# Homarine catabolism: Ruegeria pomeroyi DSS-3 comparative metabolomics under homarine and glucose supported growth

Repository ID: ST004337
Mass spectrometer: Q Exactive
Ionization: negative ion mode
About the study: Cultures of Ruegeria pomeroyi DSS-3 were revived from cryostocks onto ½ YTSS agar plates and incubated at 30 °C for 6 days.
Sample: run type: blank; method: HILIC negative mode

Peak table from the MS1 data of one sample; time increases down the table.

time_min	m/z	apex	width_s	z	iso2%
23.10	116.9584	4.3e4	7	-	-
23.11	176.0820	6.2e4	20	-	-
23.11	166.0249	4.8e4	12	-	-
23.14	172.9760	8.6e4	52	-	-
23.14	134.9808	6.7e4	38	-	-
23.14	228.0697	4.8e4	9	-	-
23.14	154.0249	4.7e4	30	-	-
23.14	256.8902	4.4e4	6	-	-
23.14	215.0932	3.4e4	7	-	-
23.16	147.0666	2.7e5	23	-	-
23.16	123.0300	1.1e5	16	-	-
23.16	138.0379	4.4e4	7	-	-
23.17	84.0191	2.2e5	18	-	-
23.17	206.9519	8.4e4	28	-	-
23.17	133.9839	4.9e4	4	-	-
23.17	255.0998	4.1e4	16	-	-
23.19	132.9832	1.7e5	54	-	-
23.19	250.9475	7.2e4	26	-	-
23.19	205.1593	6.1e4	11	-	-
23.19	199.0733	3.3e4	7	-	-
23.20	235.0835	6.5e4	11	-	-
23.20	150.9584	4.7e4	9	-	-
23.22	84.0443	3.2e4	7	-	-
23.24	280.9053	8.6e4	69	-	-
23.24	125.0538	4.4e4	13	-	-
23.24	96.0317	3.8e4	9	-	-
23.25	61.0162	7.3e4	6	-	-
23.25	134.9597	5.3e4	53	-	-
23.27	222.9145	1.0e5	96	-	-
23.28	110.0367	4.8e4	7	-	-
23.28	155.0352	4.1e4	17	-	-
23.28	103.0289	3.9e4	10	-	-
23.28	149.9618	3.8e4	7	-	-
23.30	229.0839	6.1e4	32	-	-
23.31	164.9384	5.3e4	39	-	-
23.31	197.0672	5.2e4	7	-	-
23.31	215.0682	4.9e4	7	-	-
23.31	256.8905	4.5e4	7	-	-
23.31	247.0833	3.6e4	6	-	-
23.33	160.0701	4.5e4	5	-	-
23.34	169.0511	7.8e4	37	-	-
23.34	259.0948	6.4e4	17	-	-
23.34	165.0660	5.7e4	21	-	-
23.34	169.0610	4.8e4	19	-	-
23.34	174.0414	4.4e4	7	-	-
23.36	200.0936	6.0e4	31	-	-
23.36	118.0078	5.1e4	8	-	-
23.36	211.0730	5.0e4	5	-	-
23.38	238.9483	6.9e4	36	-	-
23.38	122.9664	6.3e4	7	-	-
23.39	116.9274	1.2e5	19	-	-
23.39	225.0888	5.6e4	10	-	-
23.41	61.0163	1.4e5	11	-	-
23.41	75.9933	1.1e5	56	-	-
23.41	117.0179	1.0e5	12	-	-
23.41	61.0089	1.0e5	21	-	-
23.41	328.9250	7.2e4	56	-	-
23.41	260.0788	7.1e4	7	-	-
23.41	272.9243	6.8e4	40	-	-
23.41	163.0697	6.5e4	10	-	-
23.42	188.9537	9.7e4	47	-	-
23.42	228.0695	6.0e4	11	-	-
23.42	205.1591	5.4e4	10	-	-
23.44	226.0730	9.6e4	33	-	-
23.44	230.1043	8.6e4	51	-	-
23.44	248.0789	8.2e4	16	-	-
23.44	121.0589	6.6e4	41	-	-
23.44	163.0253	6.6e4	28	-	-
23.44	140.0536	5.6e4	11	-	-
23.44	131.0437	5.4e4	9	-	-
23.44	123.9363	5.3e4	6	-	-
23.44	119.0432	5.0e4	13	-	-
23.45	214.9332	8.2e4	31	-	-
23.45	115.0025	7.5e4	6	-	-
23.45	234.0993	6.3e4	27	-	-
23.47	137.0457	2.6e5	13	-	-
23.47	107.0369	1.1e5	6	-	-
23.48	154.9589	7.3e4	19	-	-
23.48	258.0996	7.2e4	12	-	-
23.48	128.0090	7.2e4	11	-	-
23.48	120.0273	6.8e4	14	-	-
23.48	114.0297	5.7e4	16	-	-
23.48	194.0678	4.2e4	7	-	-
23.50	145.0397	6.5e4	13	-	-
23.50	229.0726	6.2e4	8	-	-
23.50	197.0675	4.7e4	7	-	-
23.51	134.9598	7.4e4	15	-	-
23.53	214.0805	1.2e5	23	-	-
23.53	158.9078	7.6e4	19	-	-
23.53	151.0696	7.0e4	32	-	-
23.53	107.0603	5.6e4	6	-	-
23.55	146.0543	1.3e5	36	-	-
23.55	102.9875	7.4e4	28	-	-
23.56	82.0160	6.5e4	10	-	-
23.58	215.0933	7.6e4	13	-	-
23.58	222.9295	4.5e4	14	-	-
23.61	160.9091	6.3e4	21	-	-
23.63	228.0887	1.5e5	83	-	-
23.63	204.0772	5.2e4	6	-	-
23.64	121.0284	1.1e5	35	-	-
